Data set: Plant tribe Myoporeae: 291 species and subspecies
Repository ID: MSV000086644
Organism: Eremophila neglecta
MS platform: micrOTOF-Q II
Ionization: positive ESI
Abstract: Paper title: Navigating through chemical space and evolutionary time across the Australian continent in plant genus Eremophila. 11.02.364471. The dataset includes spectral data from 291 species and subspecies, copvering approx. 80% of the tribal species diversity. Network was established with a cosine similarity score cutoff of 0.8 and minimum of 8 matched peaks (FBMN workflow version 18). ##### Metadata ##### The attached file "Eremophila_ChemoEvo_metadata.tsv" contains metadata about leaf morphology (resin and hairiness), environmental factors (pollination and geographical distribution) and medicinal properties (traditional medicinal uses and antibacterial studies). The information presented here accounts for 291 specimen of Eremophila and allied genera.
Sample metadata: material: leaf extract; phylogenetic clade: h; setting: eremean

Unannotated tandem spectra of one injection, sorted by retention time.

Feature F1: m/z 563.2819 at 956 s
| m/z | rel. int. |
|---|---|
| 527.2774 | 100 |
| 528.2792 | 47 |
| 283.1318 | 38 |
| 509.2691 | 22 |
| 284.1356 | 10 |
| 189.0953 | 10 |
| 339.1855 | 8 |
| 510.2863 | 7 |
| 227.1390 | 6 |
| 529.2688 | 6 |

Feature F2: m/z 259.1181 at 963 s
| m/z | rel. int. |
|---|---|
| 241.1226 | 100 |
| 173.0952 | 73 |
| 159.0819 | 48 |
| 213.1302 | 35 |
| 171.0788 | 25 |
| 145.0624 | 20 |
| 199.0741 | 17 |
| 217.0922 | 17 |
| 242.1256 | 13 |
| 185.0972 | 12 |

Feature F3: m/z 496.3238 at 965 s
| m/z | rel. int. |
|---|---|
| 184.0736 | 100 |
| 104.1081 | 42 |
| 185.0758 | 13 |
| 478.3446 | 4 |

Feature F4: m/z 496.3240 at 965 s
| m/z | rel. int. |
|---|---|
| 184.0739 | 100 |
| 104.1065 | 63 |
| 86.0955 | 5 |

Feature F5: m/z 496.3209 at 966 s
| m/z | rel. int. |
|---|---|
| 184.0723 | 100 |
| 104.1079 | 53 |
| 185.0745 | 8 |
| 86.0971 | 7 |
| 478.3329 | 6 |

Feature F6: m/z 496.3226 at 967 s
| m/z | rel. int. |
|---|---|
| 184.0734 | 100 |
| 104.1075 | 66 |
| 478.3303 | 7 |
| 185.0743 | 6 |
| 105.1113 | 5 |

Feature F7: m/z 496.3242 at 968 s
| m/z | rel. int. |
|---|---|
| 184.0736 | 100 |
| 104.1069 | 68 |
| 185.0752 | 9 |
| 105.1109 | 7 |
| 86.0959 | 6 |
| 478.3268 | 5 |

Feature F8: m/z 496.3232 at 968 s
| m/z | rel. int. |
|---|---|
| 184.0734 | 100 |
| 104.1070 | 62 |
| 86.0949 | 6 |
| 478.3249 | 6 |
| 105.1078 | 5 |

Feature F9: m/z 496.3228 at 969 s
| m/z | rel. int. |
|---|---|
| 184.0732 | 100 |
| 104.1066 | 68 |
| 86.0953 | 6 |
| 478.3265 | 6 |
| 185.0758 | 5 |

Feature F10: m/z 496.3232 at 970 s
| m/z | rel. int. |
|---|---|
| 184.0729 | 100 |
| 104.1070 | 62 |
| 185.0754 | 6 |
| 478.3237 | 5 |
| 105.1097 | 5 |

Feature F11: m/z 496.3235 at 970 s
| m/z | rel. int. |
|---|---|
| 184.0730 | 100 |
| 104.1071 | 66 |
| 86.0951 | 6 |
| 478.3295 | 6 |
| 105.1092 | 4 |

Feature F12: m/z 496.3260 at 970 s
| m/z | rel. int. |
|---|---|
| 184.0727 | 100 |
| 104.1065 | 69 |
| 185.0760 | 6 |
| 478.3369 | 4 |
| 86.0948 | 4 |

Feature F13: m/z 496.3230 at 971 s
| m/z | rel. int. |
|---|---|
| 184.0737 | 100 |
| 104.1071 | 66 |
| 185.0754 | 7 |
| 478.3263 | 6 |
| 105.1086 | 5 |
| 86.0979 | 5 |

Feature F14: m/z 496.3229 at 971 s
| m/z | rel. int. |
|---|---|
| 184.0726 | 100 |
| 104.1064 | 71 |
| 185.0741 | 5 |
| 478.3252 | 5 |
| 105.1100 | 4 |
| 86.0959 | 4 |

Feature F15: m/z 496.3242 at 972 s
| m/z | rel. int. |
|---|---|
| 184.0732 | 100 |
| 104.1067 | 75 |
| 86.0953 | 7 |
| 478.3275 | 6 |
| 185.0751 | 6 |
| 105.1084 | 5 |

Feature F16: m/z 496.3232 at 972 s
| m/z | rel. int. |
|---|---|
| 184.0733 | 100 |
| 104.1067 | 69 |
| 478.3336 | 6 |
| 185.0758 | 5 |
| 86.0960 | 5 |

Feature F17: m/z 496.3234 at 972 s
| m/z | rel. int. |
|---|---|
| 184.0736 | 100 |
| 104.1068 | 75 |
| 86.0961 | 9 |
| 478.3245 | 8 |
| 185.0768 | 7 |
| 105.1110 | 4 |

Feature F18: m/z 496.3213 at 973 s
| m/z | rel. int. |
|---|---|
| 184.0724 | 100 |
| 104.1069 | 79 |
| 185.0751 | 7 |
| 86.0968 | 6 |
| 105.1110 | 5 |
| 478.3304 | 5 |

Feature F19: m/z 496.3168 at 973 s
| m/z | rel. int. |
|---|---|
| 184.0738 | 100 |
| 104.1071 | 76 |
| 86.0957 | 5 |
| 185.0788 | 5 |
| 105.1096 | 5 |
| 478.3312 | 4 |

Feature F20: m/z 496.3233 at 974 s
| m/z | rel. int. |
|---|---|
| 184.0734 | 100 |
| 104.1067 | 75 |
| 478.3317 | 6 |
| 105.1113 | 6 |
| 86.0957 | 5 |
| 185.0768 | 4 |

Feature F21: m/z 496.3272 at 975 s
| m/z | rel. int. |
|---|---|
| 184.0739 | 100 |
| 104.1068 | 58 |
| 478.3297 | 6 |
| 258.1096 | 6 |
| 86.0963 | 5 |

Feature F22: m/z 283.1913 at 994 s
| m/z | rel. int. |
|---|---|
| 227.1450 | 100 |
| 185.0941 | 66 |
| 213.1246 | 64 |
| 241.1673 | 42 |
| 69.0690 | 41 |
| 228.1449 | 41 |
| 171.0824 | 40 |
| 281.1968 | 30 |
| 199.1133 | 28 |
| 212.1193 | 25 |

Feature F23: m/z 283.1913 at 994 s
| m/z | rel. int. |
|---|---|
| 227.1464 | 100 |
| 241.1606 | 50 |
| 185.1014 | 47 |
| 199.1102 | 38 |
| 213.1283 | 35 |
| 228.1516 | 26 |
| 187.1032 | 21 |
| 171.0789 | 17 |
| 186.0950 | 16 |
| 157.0588 | 15 |

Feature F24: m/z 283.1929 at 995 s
| m/z | rel. int. |
|---|---|
| 227.1435 | 100 |
| 213.1306 | 58 |
| 185.0938 | 52 |
| 199.1087 | 45 |
| 228.1522 | 30 |
| 171.0843 | 28 |
| 241.1526 | 28 |
| 201.1207 | 18 |
| 186.1025 | 18 |
| 225.1243 | 17 |

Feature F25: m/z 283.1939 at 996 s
| m/z | rel. int. |
|---|---|
| 227.1435 | 100 |
| 185.0939 | 60 |
| 213.1232 | 54 |
| 228.1527 | 45 |
| 171.0838 | 43 |
| 241.1633 | 41 |
| 199.1146 | 28 |
| 173.0816 | 21 |
| 214.1369 | 18 |
| 157.0970 | 16 |

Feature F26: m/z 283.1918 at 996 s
| m/z | rel. int. |
|---|---|
| 227.1438 | 100 |
| 185.0992 | 43 |
| 199.1118 | 42 |
| 213.1244 | 36 |
| 241.1548 | 35 |
| 171.0820 | 33 |
| 228.1442 | 23 |
| 209.1325 | 19 |
| 242.1596 | 18 |
| 198.1044 | 16 |

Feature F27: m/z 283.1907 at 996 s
| m/z | rel. int. |
|---|---|
| 227.1428 | 100 |
| 185.0982 | 59 |
| 213.1237 | 55 |
| 241.1572 | 50 |
| 199.1136 | 32 |
| 171.0802 | 26 |
| 215.1414 | 18 |
| 228.1564 | 17 |
| 174.0933 | 16 |
| 173.0980 | 14 |

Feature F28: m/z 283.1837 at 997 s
| m/z | rel. int. |
|---|---|
| 227.1413 | 100 |
| 213.1234 | 45 |
| 171.0778 | 43 |
| 185.0972 | 39 |
| 241.1641 | 38 |
| 199.1136 | 31 |
| 228.1466 | 22 |
| 173.0986 | 19 |
| 171.1128 | 16 |
| 159.0770 | 16 |

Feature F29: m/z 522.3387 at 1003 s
| m/z | rel. int. |
|---|---|
| 184.0726 | 100 |
| 104.1052 | 40 |
| 86.0957 | 11 |
| 504.3662 | 7 |
| 186.0972 | 7 |

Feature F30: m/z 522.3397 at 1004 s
| m/z | rel. int. |
|---|---|
| 184.0743 | 100 |
| 104.1066 | 72 |
| 504.3433 | 8 |
| 105.1353 | 7 |
| 185.0722 | 7 |
| 173.0990 | 5 |
| 86.0961 | 5 |

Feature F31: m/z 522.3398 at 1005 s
| m/z | rel. int. |
|---|---|
| 184.0724 | 100 |
| 104.1062 | 66 |
| 504.3535 | 5 |
| 124.9948 | 5 |
| 185.0755 | 4 |
| 105.1100 | 4 |

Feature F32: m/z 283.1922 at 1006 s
| m/z | rel. int. |
|---|---|
| 227.1434 | 100 |
| 241.1585 | 75 |
| 185.0989 | 53 |
| 240.1509 | 39 |
| 171.0786 | 34 |
| 199.1125 | 34 |
| 228.1487 | 34 |
| 225.1274 | 24 |
| 213.1323 | 21 |
| 242.1730 | 18 |

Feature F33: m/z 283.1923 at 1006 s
| m/z | rel. int. |
|---|---|
| 241.1569 | 100 |
| 227.1444 | 85 |
| 185.0957 | 51 |
| 240.1499 | 43 |
| 213.1270 | 27 |
| 228.1480 | 22 |
| 199.1138 | 21 |
| 225.1241 | 17 |
| 69.0672 | 13 |
| 242.1578 | 13 |

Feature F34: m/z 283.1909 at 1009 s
| m/z | rel. int. |
|---|---|
| 227.1419 | 100 |
| 241.1587 | 90 |
| 240.1496 | 53 |
| 185.0973 | 49 |
| 225.1275 | 28 |
| 171.0785 | 26 |
| 242.1615 | 23 |
| 213.1281 | 22 |
| 228.1489 | 18 |
| 199.1138 | 15 |

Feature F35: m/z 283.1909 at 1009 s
| m/z | rel. int. |
|---|---|
| 241.1582 | 100 |
| 227.1434 | 92 |
| 185.0950 | 61 |
| 240.1491 | 49 |
| 171.0800 | 29 |
| 228.1455 | 21 |
| 242.1630 | 20 |
| 225.1277 | 19 |
| 213.1283 | 19 |
| 199.1131 | 17 |

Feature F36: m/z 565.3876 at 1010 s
| m/z | rel. int. |
|---|---|
| 509.3416 | 100 |
| 510.3379 | 48 |
| 297.2186 | 48 |
| 283.2033 | 25 |
| 295.2106 | 19 |
| 323.2350 | 17 |
| 511.3515 | 12 |
| 229.1598 | 11 |
| 281.1968 | 11 |
| 508.3441 | 11 |

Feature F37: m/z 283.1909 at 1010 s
| m/z | rel. int. |
|---|---|
| 241.1584 | 100 |
| 227.1424 | 83 |
| 185.0970 | 53 |
| 240.1502 | 43 |
| 171.0804 | 23 |
| 225.1269 | 20 |
| 228.1450 | 18 |
| 199.1107 | 17 |
| 213.1281 | 15 |
| 242.1621 | 13 |

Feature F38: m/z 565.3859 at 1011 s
| m/z | rel. int. |
|---|---|
| 509.3394 | 100 |
| 297.2211 | 47 |
| 510.3466 | 42 |
| 295.2076 | 40 |
| 323.2334 | 23 |
| 283.2055 | 21 |
| 508.3329 | 13 |
| 298.2244 | 13 |
| 281.1969 | 11 |
| 507.3249 | 11 |

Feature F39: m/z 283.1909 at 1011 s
| m/z | rel. int. |
|---|---|
| 241.1587 | 100 |
| 227.1433 | 93 |
| 185.0967 | 62 |
| 240.1525 | 46 |
| 199.1114 | 27 |
| 228.1454 | 24 |
| 171.0820 | 21 |
| 213.1295 | 21 |
| 225.1288 | 16 |
| 242.1658 | 10 |

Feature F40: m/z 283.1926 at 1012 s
| m/z | rel. int. |
|---|---|
| 241.1582 | 100 |
| 227.1419 | 97 |
| 185.0962 | 47 |
| 240.1520 | 44 |
| 199.1125 | 26 |
| 213.1268 | 24 |
| 228.1477 | 22 |
| 225.1268 | 18 |
| 171.0849 | 18 |
| 242.1583 | 18 |

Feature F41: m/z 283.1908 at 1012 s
| m/z | rel. int. |
|---|---|
| 241.1574 | 100 |
| 227.1425 | 95 |
| 240.1515 | 54 |
| 185.0965 | 53 |
| 171.0786 | 30 |
| 228.1468 | 29 |
| 199.1115 | 25 |
| 242.1622 | 20 |
| 225.1298 | 17 |
| 213.1265 | 17 |

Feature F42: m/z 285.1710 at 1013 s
| m/z | rel. int. |
|---|---|
| 283.2052 | 100 |
| 241.1578 | 31 |
| 227.1435 | 29 |
| 240.1467 | 15 |
| 228.1481 | 14 |
| 242.1651 | 13 |
| 185.0990 | 12 |
| 225.1267 | 8 |
| 199.1085 | 8 |
| 69.0694 | 6 |

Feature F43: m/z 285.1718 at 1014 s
| m/z | rel. int. |
|---|---|
| 283.2059 | 100 |
| 241.1566 | 23 |
| 227.1430 | 18 |
| 242.1590 | 15 |
| 240.1491 | 12 |
| 185.0962 | 12 |
| 228.1472 | 11 |
| 213.1242 | 9 |
| 199.1124 | 8 |
| 171.0790 | 8 |

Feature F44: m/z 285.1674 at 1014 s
| m/z | rel. int. |
|---|---|
| 283.2054 | 100 |
| 227.1437 | 34 |
| 241.1573 | 30 |
| 185.0970 | 12 |
| 242.1619 | 11 |
| 225.1284 | 10 |
| 199.1126 | 9 |
| 186.1033 | 9 |
| 240.1518 | 8 |
| 189.0901 | 8 |

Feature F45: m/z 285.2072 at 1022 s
| m/z | rel. int. |
|---|---|
| 229.1576 | 100 |
| 175.1103 | 88 |
| 173.0970 | 49 |
| 161.0954 | 35 |
| 135.0788 | 30 |
| 147.0798 | 26 |
| 187.1098 | 25 |
| 215.1463 | 24 |
| 121.0650 | 21 |
| 159.0777 | 19 |

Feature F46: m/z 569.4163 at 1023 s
| m/z | rel. int. |
|---|---|
| 229.1607 | 100 |
| 215.1371 | 54 |
| 299.2328 | 49 |
| 243.1787 | 44 |
| 283.1943 | 42 |
| 245.1934 | 27 |
| 175.1062 | 26 |
| 285.2239 | 25 |
| 216.1400 | 22 |
| 281.2306 | 21 |

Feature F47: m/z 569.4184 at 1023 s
| m/z | rel. int. |
|---|---|
| 229.1600 | 100 |
| 215.1439 | 53 |
| 175.1093 | 41 |
| 417.2809 | 37 |
| 283.2021 | 33 |
| 243.1760 | 33 |
| 299.2410 | 32 |
| 457.3058 | 30 |
| 189.1250 | 23 |
| 297.2201 | 19 |

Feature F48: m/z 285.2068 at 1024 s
| m/z | rel. int. |
|---|---|
| 229.1589 | 100 |
| 175.1124 | 91 |
| 173.0964 | 52 |
| 161.0961 | 46 |
| 187.1126 | 42 |
| 135.0807 | 25 |
| 215.1429 | 24 |
| 159.0806 | 16 |
| 121.0645 | 15 |
| 230.1649 | 15 |

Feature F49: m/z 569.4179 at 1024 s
| m/z | rel. int. |
|---|---|
| 229.1580 | 100 |
| 215.1421 | 46 |
| 283.2057 | 45 |
| 175.1118 | 36 |
| 243.1724 | 27 |
| 285.2216 | 25 |
| 299.2368 | 23 |
| 457.3079 | 19 |
| 230.1601 | 18 |
| 173.0957 | 16 |

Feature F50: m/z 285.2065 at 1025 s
| m/z | rel. int. |
|---|---|
| 229.1579 | 100 |
| 175.1114 | 96 |
| 173.0962 | 54 |
| 161.0959 | 41 |
| 187.1115 | 34 |
| 135.0812 | 27 |
| 159.0810 | 21 |
| 215.1438 | 21 |
| 201.1257 | 17 |
| 230.1620 | 17 |

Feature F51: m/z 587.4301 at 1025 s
| m/z | rel. int. |
|---|---|
| 569.4359 | 100 |
| 229.1584 | 49 |
| 570.4368 | 40 |
| 283.2063 | 25 |
| 175.1119 | 24 |
| 285.2189 | 20 |
| 215.1415 | 17 |
| 457.3131 | 14 |
| 417.2776 | 14 |
| 173.1002 | 12 |

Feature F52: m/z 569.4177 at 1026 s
| m/z | rel. int. |
|---|---|
| 229.1587 | 100 |
| 215.1427 | 38 |
| 283.2050 | 27 |
| 175.1121 | 25 |
| 243.1740 | 24 |
| 299.2373 | 24 |
| 285.2209 | 21 |
| 230.1620 | 17 |
| 189.1275 | 15 |
| 457.3111 | 13 |

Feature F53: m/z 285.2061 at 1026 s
| m/z | rel. int. |
|---|---|
| 229.1585 | 100 |
| 175.1117 | 96 |
| 173.0956 | 64 |
| 161.0959 | 42 |
| 187.1112 | 40 |
| 135.0796 | 26 |
| 159.0814 | 22 |
| 215.1443 | 19 |
| 230.1612 | 18 |
| 201.1273 | 18 |

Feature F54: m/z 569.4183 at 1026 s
| m/z | rel. int. |
|---|---|
| 229.1582 | 100 |
| 215.1428 | 41 |
| 283.2050 | 30 |
| 175.1111 | 26 |
| 299.2362 | 24 |
| 243.1740 | 23 |
| 285.2202 | 21 |
| 173.0950 | 14 |
| 230.1620 | 14 |
| 189.1281 | 14 |

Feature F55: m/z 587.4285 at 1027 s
| m/z | rel. int. |
|---|---|
| 569.4313 | 100 |
| 570.4382 | 42 |
| 229.1584 | 40 |
| 283.2053 | 28 |
| 175.1114 | 24 |
| 215.1431 | 19 |
| 417.2766 | 15 |
| 285.2226 | 15 |
| 457.3047 | 13 |
| 299.2386 | 12 |

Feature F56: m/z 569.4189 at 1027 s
| m/z | rel. int. |
|---|---|
| 229.1581 | 100 |
| 215.1430 | 41 |
| 243.1738 | 30 |
| 175.1113 | 30 |
| 283.2052 | 29 |
| 299.2356 | 22 |
| 285.2199 | 20 |
| 457.3120 | 16 |
| 189.1265 | 13 |
| 230.1628 | 12 |

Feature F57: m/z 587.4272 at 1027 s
| m/z | rel. int. |
|---|---|
| 569.4340 | 100 |
| 229.1597 | 56 |
| 570.4384 | 43 |
| 283.2010 | 25 |
| 215.1454 | 24 |
| 175.1131 | 20 |
| 417.2794 | 17 |
| 285.2244 | 16 |
| 230.1616 | 12 |
| 299.2318 | 12 |

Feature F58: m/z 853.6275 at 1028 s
| m/z | rel. int. |
|---|---|
| 567.4224 | 100 |
| 229.1570 | 71 |
| 581.4371 | 52 |
| 568.4174 | 46 |
| 285.2273 | 42 |
| 457.3168 | 26 |
| 582.4185 | 25 |
| 283.2007 | 23 |
| 701.4869 | 22 |
| 284.2211 | 19 |

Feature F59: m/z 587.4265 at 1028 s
| m/z | rel. int. |
|---|---|
| 569.4310 | 100 |
| 229.1584 | 52 |
| 570.4365 | 49 |
| 175.1126 | 24 |
| 283.2055 | 22 |
| 285.2202 | 21 |
| 215.1424 | 20 |
| 243.1730 | 13 |
| 417.2842 | 13 |
| 173.0973 | 12 |

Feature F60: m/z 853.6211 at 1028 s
| m/z | rel. int. |
|---|---|
| 567.4240 | 100 |
| 285.2177 | 61 |
| 229.1568 | 60 |
| 581.4424 | 59 |
| 568.4103 | 46 |
| 457.3138 | 31 |
| 175.1046 | 29 |
| 582.4265 | 24 |
| 583.4448 | 24 |
| 283.2015 | 22 |

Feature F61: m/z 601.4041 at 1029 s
| m/z | rel. int. |
|---|---|
| 285.2209 | 100 |
| 229.1581 | 78 |
| 583.4186 | 42 |
| 175.1094 | 28 |
| 286.2241 | 26 |
| 173.0965 | 19 |
| 161.0930 | 16 |
| 489.2914 | 15 |
| 230.1600 | 14 |
| 215.1440 | 14 |

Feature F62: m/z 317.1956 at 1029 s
| m/z | rel. int. |
|---|---|
| 161.0956 | 100 |
| 205.0858 | 89 |
| 187.0782 | 39 |
| 191.0697 | 37 |
| 147.0800 | 30 |
| 109.0994 | 28 |
| 229.1573 | 23 |
| 133.0641 | 23 |
| 175.1149 | 14 |
| 219.1012 | 14 |

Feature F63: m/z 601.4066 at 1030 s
| m/z | rel. int. |
|---|---|
| 285.2197 | 100 |
| 229.1578 | 74 |
| 583.4121 | 32 |
| 175.1110 | 25 |
| 173.0959 | 24 |
| 489.2955 | 18 |
| 584.4178 | 16 |
| 286.2288 | 16 |
| 215.1462 | 14 |
| 205.0868 | 12 |

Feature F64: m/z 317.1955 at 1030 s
| m/z | rel. int. |
|---|---|
| 205.0845 | 100 |
| 161.0970 | 74 |
| 187.0753 | 46 |
| 191.0727 | 39 |
| 147.0815 | 33 |
| 219.0982 | 18 |
| 162.1027 | 13 |
| 206.0948 | 12 |
| 109.1029 | 12 |
| 133.0648 | 11 |

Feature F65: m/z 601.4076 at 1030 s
| m/z | rel. int. |
|---|---|
| 285.2205 | 100 |
| 229.1581 | 68 |
| 583.4167 | 33 |
| 173.0972 | 20 |
| 286.2223 | 20 |
| 584.4184 | 16 |
| 217.0854 | 15 |
| 449.2667 | 14 |
| 175.1122 | 14 |
| 489.2979 | 12 |

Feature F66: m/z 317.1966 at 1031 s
| m/z | rel. int. |
|---|---|
| 205.0861 | 100 |
| 161.0962 | 80 |
| 187.0748 | 42 |
| 191.0712 | 40 |
| 147.0798 | 22 |
| 219.1018 | 19 |
| 133.0659 | 15 |
| 177.0552 | 11 |
| 173.0612 | 11 |
| 206.0943 | 11 |

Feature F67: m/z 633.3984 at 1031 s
| m/z | rel. int. |
|---|---|
| 205.0860 | 100 |
| 317.2105 | 47 |
| 299.2005 | 17 |
| 191.0697 | 17 |
| 219.1018 | 16 |
| 206.0898 | 13 |
| 318.2148 | 8 |
| 229.1597 | 4 |

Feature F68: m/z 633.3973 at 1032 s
| m/z | rel. int. |
|---|---|
| 205.0861 | 100 |
| 317.2113 | 43 |
| 299.2000 | 16 |
| 191.0710 | 16 |
| 219.1012 | 15 |
| 206.0891 | 9 |
| 318.2152 | 9 |

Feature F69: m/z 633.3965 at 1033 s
| m/z | rel. int. |
|---|---|
| 205.0860 | 100 |
| 317.2113 | 44 |
| 219.1018 | 15 |
| 191.0705 | 15 |
| 299.2017 | 15 |
| 206.0894 | 13 |
| 318.2142 | 8 |

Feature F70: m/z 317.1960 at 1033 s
| m/z | rel. int. |
|---|---|
| 161.0955 | 100 |
| 205.0854 | 98 |
| 191.0703 | 48 |
| 187.0756 | 45 |
| 147.0806 | 32 |
| 219.1009 | 22 |
| 133.0634 | 21 |
| 177.0562 | 17 |
| 206.0928 | 11 |
| 173.0607 | 11 |

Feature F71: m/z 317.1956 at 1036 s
| m/z | rel. int. |
|---|---|
| 205.0858 | 100 |
| 161.0960 | 92 |
| 187.0759 | 52 |
| 191.0699 | 45 |
| 147.0801 | 38 |
| 133.0634 | 19 |
| 219.1012 | 19 |
| 177.0539 | 17 |
| 173.0588 | 12 |
| 162.1008 | 11 |

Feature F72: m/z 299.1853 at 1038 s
| m/z | rel. int. |
|---|---|
| 281.1911 | 100 |
| 225.1257 | 64 |
| 239.1402 | 33 |
| 243.1392 | 32 |
| 159.0794 | 29 |
| 213.1293 | 25 |
| 282.1866 | 25 |
| 187.1144 | 22 |
| 215.1454 | 20 |
| 201.1279 | 18 |

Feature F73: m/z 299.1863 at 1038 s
| m/z | rel. int. |
|---|---|
| 281.1902 | 100 |
| 225.1259 | 63 |
| 185.0963 | 59 |
| 239.1449 | 31 |
| 225.1586 | 28 |
| 228.1476 | 28 |
| 215.1446 | 27 |
| 201.1285 | 27 |
| 197.0980 | 24 |
| 257.1548 | 24 |

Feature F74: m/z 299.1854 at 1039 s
| m/z | rel. int. |
|---|---|
| 281.1882 | 100 |
| 282.1890 | 44 |
| 225.1256 | 35 |
| 239.1439 | 33 |
| 201.1238 | 28 |
| 243.1390 | 24 |
| 215.1458 | 22 |
| 185.0983 | 22 |
| 187.1101 | 20 |
| 213.1240 | 18 |

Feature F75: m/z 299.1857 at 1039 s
| m/z | rel. int. |
|---|---|
| 281.1916 | 100 |
| 225.1261 | 55 |
| 243.1413 | 40 |
| 239.1406 | 36 |
| 282.1943 | 30 |
| 201.1278 | 27 |
| 227.1424 | 26 |
| 257.1512 | 21 |
| 199.1097 | 19 |
| 215.1346 | 18 |

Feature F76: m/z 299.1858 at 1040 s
| m/z | rel. int. |
|---|---|
| 281.1886 | 100 |
| 225.1290 | 38 |
| 239.1450 | 22 |
| 257.1541 | 20 |
| 243.1392 | 16 |
| 197.0963 | 14 |
| 187.1136 | 14 |
| 173.0956 | 13 |
| 283.2033 | 13 |
| 213.1264 | 12 |

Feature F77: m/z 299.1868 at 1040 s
| m/z | rel. int. |
|---|---|
| 281.1914 | 100 |
| 225.1275 | 41 |
| 239.1396 | 28 |
| 282.1950 | 28 |
| 201.1223 | 25 |
| 243.1360 | 22 |
| 187.1105 | 20 |
| 255.1685 | 17 |
| 215.1405 | 16 |
| 227.1479 | 14 |

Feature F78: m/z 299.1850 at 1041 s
| m/z | rel. int. |
|---|---|
| 281.1906 | 100 |
| 225.1258 | 38 |
| 201.1278 | 22 |
| 239.1432 | 21 |
| 257.1517 | 20 |
| 243.1354 | 17 |
| 282.1931 | 16 |
| 199.1132 | 13 |
| 227.1475 | 12 |
| 185.1001 | 11 |

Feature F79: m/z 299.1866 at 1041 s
| m/z | rel. int. |
|---|---|
| 281.1904 | 100 |
| 225.1263 | 58 |
| 282.1964 | 26 |
| 227.1420 | 21 |
| 199.1069 | 20 |
| 239.1419 | 19 |
| 201.1286 | 19 |
| 215.1472 | 18 |
| 243.1404 | 16 |
| 257.1532 | 13 |

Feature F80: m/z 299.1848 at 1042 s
| m/z | rel. int. |
|---|---|
| 281.1896 | 100 |
| 225.1257 | 55 |
| 282.1896 | 38 |
| 201.1298 | 27 |
| 239.1508 | 22 |
| 243.1352 | 22 |
| 227.1389 | 19 |
| 226.1256 | 19 |
| 215.1396 | 17 |
| 257.1577 | 17 |

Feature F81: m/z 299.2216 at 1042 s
| m/z | rel. int. |
|---|---|
| 281.1884 | 100 |
| 225.1214 | 76 |
| 199.1120 | 42 |
| 282.1964 | 40 |
| 239.1464 | 37 |
| 201.1264 | 32 |
| 226.1330 | 32 |
| 215.1428 | 27 |
| 213.1224 | 24 |
| 185.0997 | 23 |

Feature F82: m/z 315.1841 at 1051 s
| m/z | rel. int. |
|---|---|
| 109.1018 | 100 |
| 205.0855 | 27 |
| 161.0941 | 23 |
| 187.0734 | 15 |
| 191.0741 | 12 |
| 81.0695 | 12 |
| 177.0531 | 11 |
| 110.1049 | 11 |
| 207.0948 | 11 |
| 133.0644 | 10 |

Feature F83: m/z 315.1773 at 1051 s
| m/z | rel. int. |
|---|---|
| 109.1004 | 100 |
| 205.0871 | 28 |
| 110.1050 | 16 |
| 187.0786 | 15 |
| 161.0972 | 14 |
| 67.0548 | 10 |
| 207.0984 | 9 |
| 81.0718 | 9 |
| 69.0481 | 7 |
| 219.0886 | 7 |

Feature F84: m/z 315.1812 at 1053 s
| m/z | rel. int. |
|---|---|
| 109.1000 | 100 |
| 67.0533 | 29 |
| 205.0848 | 29 |
| 161.0967 | 20 |
| 110.1047 | 10 |
| 245.1100 | 8 |
| 207.1044 | 8 |
| 187.0746 | 8 |
| 147.0779 | 7 |
| 245.1455 | 6 |

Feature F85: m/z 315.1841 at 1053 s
| m/z | rel. int. |
|---|---|
| 109.1002 | 100 |
| 67.0552 | 23 |
| 205.0853 | 23 |
| 207.1034 | 16 |
| 189.0999 | 12 |
| 191.0685 | 11 |
| 187.0800 | 9 |
| 110.1099 | 8 |
| 81.0681 | 8 |
| 232.1115 | 8 |

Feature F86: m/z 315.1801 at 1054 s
| m/z | rel. int. |
|---|---|
| 109.1013 | 100 |
| 67.0553 | 16 |
| 205.0874 | 15 |
| 189.0896 | 11 |
| 231.1024 | 11 |
| 161.0961 | 11 |
| 245.1192 | 8 |
| 159.0756 | 8 |
| 207.1049 | 8 |
| 259.1376 | 7 |

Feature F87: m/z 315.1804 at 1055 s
| m/z | rel. int. |
|---|---|
| 109.1009 | 100 |
| 67.0533 | 15 |
| 189.0912 | 13 |
| 207.1031 | 13 |
| 110.1049 | 12 |
| 231.0994 | 10 |
| 161.0938 | 10 |
| 205.0886 | 9 |
| 245.1159 | 9 |
| 259.1286 | 7 |

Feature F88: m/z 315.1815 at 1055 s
| m/z | rel. int. |
|---|---|
| 109.1007 | 100 |
| 207.1030 | 15 |
| 245.1184 | 14 |
| 67.0532 | 12 |
| 161.0960 | 11 |
| 205.0824 | 10 |
| 81.0707 | 9 |
| 110.1048 | 9 |
| 231.0978 | 7 |
| 232.1096 | 6 |

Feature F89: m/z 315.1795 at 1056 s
| m/z | rel. int. |
|---|---|
| 109.1011 | 100 |
| 207.0983 | 17 |
| 67.0533 | 15 |
| 110.1019 | 11 |
| 81.0691 | 10 |
| 231.1034 | 9 |
| 191.0723 | 9 |
| 161.0990 | 9 |
| 205.0844 | 8 |
| 259.1317 | 7 |

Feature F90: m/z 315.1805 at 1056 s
| m/z | rel. int. |
|---|---|
| 109.1014 | 100 |
| 207.1039 | 29 |
| 245.1164 | 15 |
| 67.0563 | 13 |
| 231.0993 | 11 |
| 161.0960 | 11 |
| 205.0901 | 10 |
| 110.1035 | 9 |
| 187.0735 | 9 |
| 189.0892 | 7 |

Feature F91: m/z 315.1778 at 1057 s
| m/z | rel. int. |
|---|---|
| 109.1012 | 100 |
| 207.1015 | 21 |
| 67.0538 | 19 |
| 245.1136 | 16 |
| 231.0995 | 14 |
| 110.1044 | 13 |
| 161.0938 | 11 |
| 259.1345 | 8 |
| 189.0947 | 7 |
| 205.0853 | 6 |

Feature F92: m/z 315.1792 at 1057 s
| m/z | rel. int. |
|---|---|
| 109.1009 | 100 |
| 207.1019 | 15 |
| 245.1183 | 13 |
| 110.1041 | 11 |
| 67.0537 | 10 |
| 189.0915 | 10 |
| 81.0695 | 8 |
| 205.0820 | 8 |
| 231.1071 | 7 |
| 161.0946 | 6 |

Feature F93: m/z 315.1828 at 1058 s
| m/z | rel. int. |
|---|---|
| 109.1018 | 100 |
| 67.0536 | 17 |
| 110.1040 | 16 |
| 207.1031 | 16 |
| 245.1176 | 11 |
| 81.0698 | 10 |
| 189.0925 | 10 |
| 231.1073 | 9 |
| 191.0674 | 7 |
| 205.0866 | 6 |

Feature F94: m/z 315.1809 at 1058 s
| m/z | rel. int. |
|---|---|
| 109.1005 | 100 |
| 207.1003 | 16 |
| 67.0535 | 12 |
| 245.1128 | 10 |
| 110.1020 | 9 |
| 231.0995 | 8 |
| 81.0690 | 7 |
| 189.0901 | 7 |
| 161.0935 | 7 |
| 259.1310 | 5 |

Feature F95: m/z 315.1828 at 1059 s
| m/z | rel. int. |
|---|---|
| 109.1012 | 100 |
| 207.1002 | 25 |
| 67.0541 | 19 |
| 110.1032 | 11 |
| 189.0917 | 9 |
| 245.1129 | 8 |
| 81.0707 | 7 |
| 231.1006 | 7 |
| 259.1339 | 6 |
| 161.0932 | 4 |

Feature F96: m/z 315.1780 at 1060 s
| m/z | rel. int. |
|---|---|
| 109.1014 | 100 |
| 207.1002 | 19 |
| 67.0539 | 16 |
| 81.0692 | 7 |
| 189.0882 | 7 |
| 110.1023 | 7 |
| 231.1091 | 6 |
| 161.0948 | 6 |
| 245.1193 | 4 |

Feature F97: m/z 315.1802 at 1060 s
| m/z | rel. int. |
|---|---|
| 109.1008 | 100 |
| 67.0539 | 20 |
| 207.1022 | 17 |
| 189.0909 | 9 |
| 110.1047 | 9 |
| 81.0691 | 9 |
| 231.1031 | 7 |
| 245.1144 | 6 |

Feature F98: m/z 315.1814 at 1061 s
| m/z | rel. int. |
|---|---|
| 109.1013 | 100 |
| 67.0539 | 19 |
| 207.1041 | 15 |
| 81.0696 | 10 |
| 110.1044 | 7 |
| 189.0896 | 6 |
| 231.1010 | 6 |

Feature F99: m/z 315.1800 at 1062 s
| m/z | rel. int. |
|---|---|
| 109.1010 | 100 |
| 67.0542 | 17 |
| 207.1015 | 14 |
| 110.1042 | 8 |
| 81.0692 | 8 |
| 231.1037 | 5 |

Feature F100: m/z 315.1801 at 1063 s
| m/z | rel. int. |
|---|---|
| 109.1011 | 100 |
| 67.0544 | 16 |
| 207.1012 | 15 |
| 110.1047 | 8 |
| 81.0697 | 5 |
| 189.0917 | 4 |
